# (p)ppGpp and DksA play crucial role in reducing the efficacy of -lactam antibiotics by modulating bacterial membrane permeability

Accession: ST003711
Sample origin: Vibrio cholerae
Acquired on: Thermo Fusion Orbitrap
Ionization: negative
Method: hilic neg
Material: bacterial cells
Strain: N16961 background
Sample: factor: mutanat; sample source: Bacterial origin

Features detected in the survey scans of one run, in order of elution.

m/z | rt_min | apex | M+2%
733.4664 | 1.02 | 4.7e4 | -
705.4716 | 1.02 | 4.6e4 | -
250.1451 | 1.02 | 3.8e4 | -
715.4556 | 1.02 | 3.6e4 | -
339.3269 | 1.02 | 3.5e4 | -
314.0779 | 1.05 | 5.6e4 | -
817.4645 | 1.05 | 5.1e4 | -
326.2702 | 1.05 | 4.7e4 | -
315.2541 | 1.05 | 3.3e4 | -
625.5047 | 1.05 | 3.2e4 | -
366.3015 | 1.05 | 3.2e4 | -
135.8946 | 1.05 | 3.1e4 | -
299.0264 | 1.05 | 2.8e4 | -
655.5517 | 1.05 | 2.0e4 | -
843.4802 | 1.05 | 1.9e4 | -
289.1661 | 1.08 | 5.3e4 | -
299.2228 | 1.08 | 5.2e4 | -
376.1786 | 1.08 | 5.1e4 | -
415.3067 | 1.08 | 4.8e4 | -
436.6831 | 1.08 | 4.8e4 | -
700.4867 | 1.08 | 4.8e4 | -
845.6586 | 1.08 | 4.3e4 | -
846.6622 | 1.08 | 4.3e4 | -
627.5210 | 1.08 | 3.8e4 | -
255.1956 | 1.08 | 3.6e4 | -
298.0467 | 1.08 | 3.3e4 | -
373.0454 | 1.08 | 3.2e4 | -
337.1787 | 1.08 | 3.0e4 | -
382.2963 | 1.08 | 3.0e4 | -
757.1684 | 1.08 | 2.8e4 | -
777.5967 | 1.08 | 2.5e4 | -
672.4554 | 1.08 | 2.5e4 | -
793.4195 | 1.08 | 2.0e4 | -
617.2234 | 1.08 | 1.9e4 | -
641.4054 | 1.11 | 5.7e4 | -
333.2286 | 1.11 | 4.9e4 | -
224.0280 | 1.11 | 4.7e4 | -
289.1791 | 1.11 | 4.6e4 | -
505.3453 | 1.11 | 4.6e4 | -
313.2387 | 1.11 | 4.4e4 | -
298.2751 | 1.11 | 4.2e4 | -
795.5028 | 1.11 | 3.9e4 | -
283.2282 | 1.11 | 2.7e4 | -
225.0252 | 1.14 | 2.6e4 | -
163.0400 | 1.14 | 2.3e4 | -
166.0403 | 1.17 | 5.3e4 | -
182.0458 | 1.17 | 4.7e4 | -
728.2154 | 1.17 | 4.1e4 | -
686.9729 | 1.17 | 3.5e4 | -
110.9756 | 1.17 | 3.4e4 | -
162.0559 | 1.17 | 3.4e4 | -
149.0094 | 1.17 | 3.0e4 | -
169.0869 | 1.17 | 2.6e4 | -
672.9572 | 1.17 | 1.8e4 | -
315.1452 | 1.17 | 1.7e4 | -
155.0713 | 1.20 | 4.2e4 | -
135.0450 | 1.20 | 3.6e4 | -
155.1076 | 1.20 | 2.6e4 | -
660.9577 | 1.20 | 2.4e4 | -
126.0170 | 1.20 | 2.4e4 | -
215.1290 | 1.20 | 1.3e4 | -
150.0018 | 1.20 | 1.2e4 | -
359.2079 | 1.20 | 1.2e4 | -
313.1658 | 1.20 | 1.1e4 | -
772.5139 | 1.23 | 5.5e4 | -
870.5330 | 1.23 | 5.4e4 | -
317.1607 | 1.23 | 4.5e4 | -
113.0606 | 1.23 | 4.4e4 | -
305.1608 | 1.23 | 4.1e4 | -
146.0246 | 1.23 | 3.4e4 | -
363.2027 | 1.23 | 3.4e4 | -
115.0035 | 1.23 | 3.1e4 | -
141.0920 | 1.23 | 2.9e4 | -
185.0819 | 1.23 | 2.6e4 | -
241.1083 | 1.23 | 2.6e4 | -
842.5012 | 1.23 | 2.6e4 | -
99.0450 | 1.23 | 2.1e4 | -
199.1340 | 1.23 | 2.1e4 | -
375.2026 | 1.23 | 2.0e4 | -
201.1133 | 1.23 | 1.6e4 | -
71.0136 | 1.23 | 1.5e4 | -
359.1714 | 1.23 | 1.1e4 | -
225.1134 | 1.23 | 1.1e4 | -
97.0657 | 1.23 | 1.1e4 | -
153.0920 | 1.23 | 9.1e3 | -
327.1814 | 1.23 | 7.6e3 | -
149.0607 | 1.26 | 5.6e4 | -
185.1183 | 1.26 | 2.6e4 | -
259.1553 | 1.26 | 2.1e4 | -
369.1921 | 1.26 | 2.0e4 | -
173.1183 | 1.26 | 2.0e4 | -
243.1239 | 1.26 | 2.0e4 | -
331.1765 | 1.26 | 1.7e4 | -
329.1609 | 1.26 | 1.5e4 | -
357.1920 | 1.26 | 1.4e4 | -
257.1396 | 1.26 | 1.3e4 | -
136.0403 | 1.26 | 1.3e4 | -
299.1502 | 1.26 | 1.2e4 | -
227.1290 | 1.26 | 1.0e4 | -
362.2548 | 1.29 | 5.2e4 | -
297.1345 | 1.29 | 4.9e4 | -
238.0722 | 1.29 | 4.8e4 | -
730.5032 | 1.29 | 4.6e4 | -
241.0732 | 1.29 | 4.4e4 | -
159.1025 | 1.29 | 4.4e4 | -
676.4566 | 1.29 | 4.0e4 | -
364.2707 | 1.29 | 3.9e4 | -
157.0869 | 1.29 | 3.7e4 | -
313.1196 | 1.29 | 3.6e4 | -
421.2839 | 1.29 | 3.6e4 | -
357.1556 | 1.29 | 2.9e4 | -
123.0450 | 1.29 | 2.9e4 | -
122.0371 | 1.29 | 2.6e4 | -
243.1603 | 1.29 | 2.5e4 | -
744.4823 | 1.29 | 2.5e4 | -
126.0017 | 1.29 | 2.3e4 | -
492.3098 | 1.29 | 2.0e4 | -
313.1295 | 1.29 | 2.0e4 | -
199.0976 | 1.29 | 1.6e4 | -
336.2311 | 1.29 | 1.5e4 | -
273.1346 | 1.29 | 1.5e4 | -
247.0097 | 1.29 | 1.4e4 | -
127.0763 | 1.29 | 1.2e4 | -
350.2551 | 1.29 | 1.2e4 | -
171.0662 | 1.29 | 1.2e4 | -
650.2150 | 1.29 | 1.2e4 | -
229.1446 | 1.29 | 1.1e4 | -
187.0611 | 1.29 | 1.1e4 | -
261.1344 | 1.29 | 1.1e4 | -
125.0606 | 1.29 | 1.0e4 | -
173.0819 | 1.29 | 1.0e4 | -
275.1503 | 1.29 | 8.1e3 | -
514.3247 | 1.32 | 4.5e4 | -
227.0133 | 1.32 | 4.5e4 | -
401.2408 | 1.32 | 4.4e4 | -
128.0174 | 1.32 | 3.9e4 | -
702.5083 | 1.32 | 3.5e4 | -
480.3099 | 1.32 | 3.2e4 | -
196.9948 | 1.32 | 2.9e4 | -
674.4775 | 1.32 | 2.9e4 | -
678.4729 | 1.32 | 2.8e4 | -
145.0503 | 1.32 | 2.5e4 | -
409.2363 | 1.32 | 2.4e4 | -
832.5352 | 1.32 | 2.4e4 | -
676.4932 | 1.32 | 2.0e4 | -
195.0411 | 1.32 | 1.9e4 | -
172.0073 | 1.32 | 1.9e4 | -
627.4091 | 1.32 | 1.8e4 | -
411.3231 | 1.32 | 1.7e4 | -
550.2557 | 1.32 | 1.5e4 | -
277.1559 | 1.32 | 1.4e4 | -
342.2400 | 1.32 | 1.4e4 | -
468.2373 | 1.32 | 1.3e4 | -
199.0725 | 1.32 | 1.1e4 | -
151.0430 | 1.32 | 9.1e3 | -
171.0298 | 1.32 | 9.0e3 | -
232.9755 | 1.35 | 4.3e4 | -
201.0255 | 1.35 | 2.8e4 | -
784.4541 | 1.35 | 2.6e4 | -
760.4539 | 1.35 | 2.5e4 | -
812.4872 | 1.35 | 2.1e4 | -
624.4346 | 1.35 | 2.0e4 | -
245.0603 | 1.35 | 2.0e4 | -
385.3073 | 1.35 | 1.8e4 | -
224.1657 | 1.35 | 1.5e4 | -
613.2655 | 1.35 | 1.2e4 | -
701.4958 | 1.35 | 1.2e4 | -
770.4954 | 1.35 | 1.2e4 | -
236.9713 | 1.35 | 1.0e4 | -
684.4617 | 1.35 | 8.7e3 | -
328.2244 | 1.35 | 7.5e3 | -
770.4382 | 1.35 | 7.2e3 | -
243.1715 | 1.38 | 3.9e4 | -
614.2734 | 1.38 | 2.9e4 | -
161.0818 | 1.38 | 2.8e4 | -
172.0978 | 1.38 | 2.3e4 | -
772.4541 | 1.38 | 1.8e4 | -
381.2509 | 1.38 | 1.4e4 | -
760.4101 | 1.38 | 1.4e4 | -
627.2818 | 1.38 | 1.1e4 | -
218.9598 | 1.38 | 7.6e3 | -
342.0880 | 1.41 | 5.6e4 | -
500.6578 | 1.41 | 4.4e4 | -
762.4254 | 1.41 | 4.0e4 | 34
513.6653 | 1.41 | 3.2e4 | -
176.0386 | 1.41 | 3.0e4 | -
80.9166 | 1.41 | 2.7e4 | -
225.1609 | 1.41 | 2.5e4 | -
420.1693 | 1.41 | 2.4e4 | -
234.9759 | 1.41 | 2.3e4 | -
338.2451 | 1.41 | 2.0e4 | -
533.2533 | 1.41 | 1.9e4 | -
736.4098 | 1.41 | 1.8e4 | 48
83.0500 | 1.41 | 1.7e4 | -
788.4407 | 1.41 | 1.6e4 | -
119.0169 | 1.41 | 1.5e4 | -
509.6632 | 1.41 | 1.1e4 | -
162.0784 | 1.41 | 1.1e4 | -
522.6707 | 1.41 | 1.0e4 | -
109.0406 | 1.41 | 9.8e3 | -
339.0883 | 1.41 | 9.0e3 | -
838.3554 | 1.41 | 8.9e3 | -
159.0662 | 1.41 | 8.0e3 | -
187.0098 | 1.41 | 6.9e3 | -
227.0050 | 1.41 | 6.7e3 | -
139.9754 | 1.41 | 4.7e3 | -
128.9594 | 1.44 | 5.8e4 | -
87.0086 | 1.44 | 5.3e4 | -
131.0348 | 1.44 | 5.0e4 | -
514.6736 | 1.44 | 4.3e4 | -
118.9306 | 1.44 | 4.1e4 | -
133.0505 | 1.44 | 3.3e4 | -
202.9874 | 1.44 | 2.9e4 | -
499.6499 | 1.44 | 2.7e4 | -
78.9187 | 1.44 | 2.5e4 | -
418.1714 | 1.44 | 2.4e4 | -
673.4636 | 1.44 | 2.1e4 | -
152.0716 | 1.44 | 1.3e4 | -
93.0344 | 1.44 | 1.2e4 | -
95.0249 | 1.44 | 1.2e4 | -
129.0192 | 1.44 | 1.1e4 | -
71.0500 | 1.44 | 1.0e4 | -
391.0212 | 1.44 | 7.1e3 | -
132.9463 | 1.47 | 4.7e4 | -
138.0559 | 1.47 | 3.4e4 | -
112.9879 | 1.47 | 3.2e4 | -
91.0035 | 1.47 | 1.9e4 | -
116.9723 | 1.47 | 1.8e4 | -
179.0382 | 1.47 | 1.6e4 | -
686.9732 | 1.47 | 1.5e4 | -
135.9208 | 1.47 | 1.5e4 | -
134.9433 | 1.47 | 1.4e4 | -
99.9256 | 1.47 | 1.3e4 | -
130.0872 | 1.47 | 1.1e4 | -
660.9574 | 1.47 | 9.0e3 | -
185.1547 | 1.47 | 7.4e3 | -
317.0992 | 1.47 | 7.4e3 | -
91.0300 | 1.47 | 7.4e3 | -
114.9339 | 1.47 | 7.1e3 | -
346.9283 | 1.47 | 6.4e3 | -
234.1582 | 1.47 | 6.1e3 | -
123.9019 | 1.47 | 4.9e3 | -
382.8865 | 1.47 | 4.7e3 | -
155.8655 | 1.50 | 5.1e4 | -
408.6269 | 1.50 | 4.6e4 | -
155.0016 | 1.50 | 4.6e4 | -
406.6296 | 1.50 | 4.3e4 | -
482.5594 | 1.50 | 4.2e4 | -
318.7202 | 1.50 | 4.0e4 | -
259.8164 | 1.50 | 3.3e4 | -
484.5568 | 1.50 | 3.2e4 | -
314.7259 | 1.50 | 2.8e4 | -
242.7903 | 1.50 | 2.8e4 | -
556.4920 | 1.50 | 2.4e4 | -
201.8021 | 1.50 | 2.4e4 | -
98.9667 | 1.50 | 2.3e4 | -
240.7933 | 1.50 | 2.2e4 | -
466.5853 | 1.50 | 2.1e4 | -
558.4892 | 1.50 | 2.1e4 | -
392.6528 | 1.50 | 2.1e4 | -
390.6555 | 1.50 | 1.9e4 | -
554.4949 | 1.50 | 1.8e4 | -
404.6325 | 1.50 | 1.8e4 | -
464.5883 | 1.50 | 1.7e4 | -
117.9285 | 1.50 | 1.7e4 | -
540.5180 | 1.50 | 1.6e4 | -
119.9468 | 1.50 | 1.5e4 | -
486.5541 | 1.50 | 1.5e4 | -
320.7175 | 1.50 | 1.3e4 | -
468.5827 | 1.50 | 1.2e4 | -
121.0406 | 1.50 | 1.1e4 | -
244.7874 | 1.50 | 1.1e4 | -
704.3577 | 1.50 | 8.3e3 | -
699.4799 | 1.50 | 7.0e3 | -
177.0404 | 1.50 | 5.7e3 | -
837.3614 | 1.50 | 4.6e3 | -
330.6999 | 1.53 | 5.4e4 | -
277.0599 | 1.53 | 5.0e4 | -
316.7231 | 1.53 | 4.8e4 | -
194.9059 | 1.53 | 4.5e4 | -
132.9001 | 1.53 | 3.7e4 | -
336.6916 | 1.53 | 3.4e4 | -
164.8379 | 1.53 | 3.3e4 | -
480.5622 | 1.53 | 3.1e4 | -
166.8365 | 1.53 | 3.0e4 | -
170.9968 | 1.53 | 2.8e4 | -
158.8466 | 1.53 | 2.6e4 | -
137.8917 | 1.53 | 2.6e4 | -
186.8285 | 1.53 | 2.5e4 | -
335.0766 | 1.53 | 2.4e4 | -
87.0450 | 1.53 | 2.4e4 | -
410.6242 | 1.53 | 2.3e4 | -
168.8319 | 1.53 | 2.0e4 | -
118.9181 | 1.53 | 2.0e4 | -
262.7590 | 1.53 | 2.0e4 | -
161.8422 | 1.53 | 1.9e4 | -
168.8575 | 1.53 | 1.7e4 | -
139.0399 | 1.53 | 1.5e4 | -
241.1195 | 1.53 | 1.4e4 | -
163.8393 | 1.53 | 1.4e4 | -
100.9334 | 1.53 | 1.3e4 | -
257.1144 | 1.53 | 1.3e4 | -
166.8605 | 1.53 | 1.3e4 | -
135.9708 | 1.53 | 1.2e4 | -
192.9586 | 1.53 | 1.2e4 | -
159.8451 | 1.53 | 1.0e4 | -
630.4249 | 1.53 | 1.0e4 | -
300.1931 | 1.53 | 9.6e3 | -
166.8331 | 1.53 | 9.6e3 | -
208.0616 | 1.53 | 8.1e3 | -
116.0715 | 1.53 | 7.9e3 | -
317.1145 | 1.53 | 7.8e3 | -
560.4867 | 1.53 | 7.5e3 | -
182.0458 | 1.53 | 7.3e3 | -
156.0432 | 1.53 | 7.3e3 | -
220.0383 | 1.53 | 6.5e3 | -
159.0298 | 1.53 | 6.1e3 | -
168.9139 | 1.53 | 5.5e3 | -
110.0358 | 1.53 | 5.2e3 | -
222.9681 | 1.56 | 5.4e4 | -
181.0506 | 1.56 | 5.4e4 | -
345.0609 | 1.56 | 4.7e4 | -
166.8349 | 1.56 | 3.9e4 | -
208.9346 | 1.56 | 3.7e4 | -
166.9837 | 1.56 | 3.3e4 | -
115.9206 | 1.56 | 3.0e4 | -
94.9807 | 1.56 | 2.1e4 | -
96.9219 | 1.56 | 2.1e4 | -
202.9605 | 1.56 | 1.8e4 | -
160.8435 | 1.56 | 1.6e4 | -
210.9317 | 1.56 | 1.5e4 | -
347.0580 | 1.56 | 1.5e4 | -
279.0570 | 1.56 | 1.5e4 | -
221.9706 | 1.56 | 1.2e4 | -
237.8350 | 1.56 | 8.5e3 | -
130.9572 | 1.56 | 8.5e3 | -
144.9233 | 1.56 | 8.3e3 | -
691.4560 | 1.56 | 7.9e3 | -
106.0409 | 1.56 | 7.9e3 | -
881.6358 | 1.56 | 7.7e3 | -
134.8660 | 1.56 | 7.2e3 | -
124.0402 | 1.56 | 7.0e3 | -
108.0215 | 1.56 | 5.9e3 | -
244.9825 | 1.56 | 5.7e3 | -
248.9735 | 1.56 | 4.5e3 | -
130.8890 | 1.59 | 2.7e4 | -
148.8637 | 1.59 | 1.1e4 | -
132.8862 | 1.59 | 8.5e3 | -
85.0293 | 1.59 | 8.5e3 | -
136.8630 | 1.59 | 5.4e3 | -
158.9390 | 1.62 | 4.5e4 | -
312.1723 | 1.62 | 7.2e3 | -
124.9912 | 1.62 | 6.9e3 | -
176.8433 | 1.62 | 6.8e3 | -
88.0402 | 1.62 | 6.7e3 | -
848.4712 | 1.62 | 6.2e3 | -
112.8969 | 1.65 | 4.4e4 | -
413.2224 | 1.65 | 9.2e3 | -
178.8426 | 1.65 | 5.8e3 | -
950.7424 | 1.70 | 1.4e4 | -
843.7376 | 1.73 | 1.7e4 | -
161.0091 | 1.73 | 1.6e4 | -
308.2364 | 1.73 | 1.2e4 | -
218.9026 | 1.73 | 9.3e3 | -
202.0278 | 1.73 | 8.6e3 | -
791.3142 | 1.73 | 7.2e3 | -
112.0168 | 1.73 | 6.6e3 | -
166.0509 | 1.76 | 5.1e4 | -
842.7396 | 1.76 | 1.4e4 | -
949.7448 | 1.76 | 9.3e3 | -
146.9965 | 1.79 | 1.9e4 | -
845.6481 | 1.79 | 1.5e4 | -
701.6439 | 1.79 | 1.3e4 | -
918.5105 | 1.79 | 9.2e3 | -
985.6590 | 1.79 | 9.1e3 | -
182.0225 | 1.79 | 8.1e3 | -
947.7496 | 1.79 | 7.9e3 | -
844.9830 | 1.82 | 1.8e4 | -
840.2462 | 1.82 | 9.7e3 | -
842.3198 | 1.82 | 8.5e3 | -
103.0399 | 1.82 | 6.7e3 | -
462.3240 | 1.85 | 2.1e4 | -
214.9085 | 1.85 | 1.5e4 | -
163.9021 | 1.85 | 1.4e4 | -
846.3146 | 1.85 | 1.2e4 | -
137.0355 | 1.88 | 3.8e4 | -
678.9967 | 1.88 | 2.1e4 | -
764.6726 | 1.88 | 1.8e4 | -
844.3171 | 1.88 | 1.7e4 | -
842.9856 | 1.88 | 1.3e4 | -
950.2448 | 1.88 | 1.2e4 | -
879.2562 | 1.88 | 1.1e4 | -
763.3419 | 1.88 | 9.9e3 | -
947.2557 | 1.88 | 8.8e3 | -
505.9671 | 1.88 | 8.6e3 | -
880.9856 | 1.88 | 7.6e3 | -
786.3347 | 1.91 | 2.4e4 | -
161.9051 | 1.91 | 1.8e4 | -
700.9777 | 1.91 | 1.3e4 | -
439.4834 | 1.91 | 1.1e4 | -
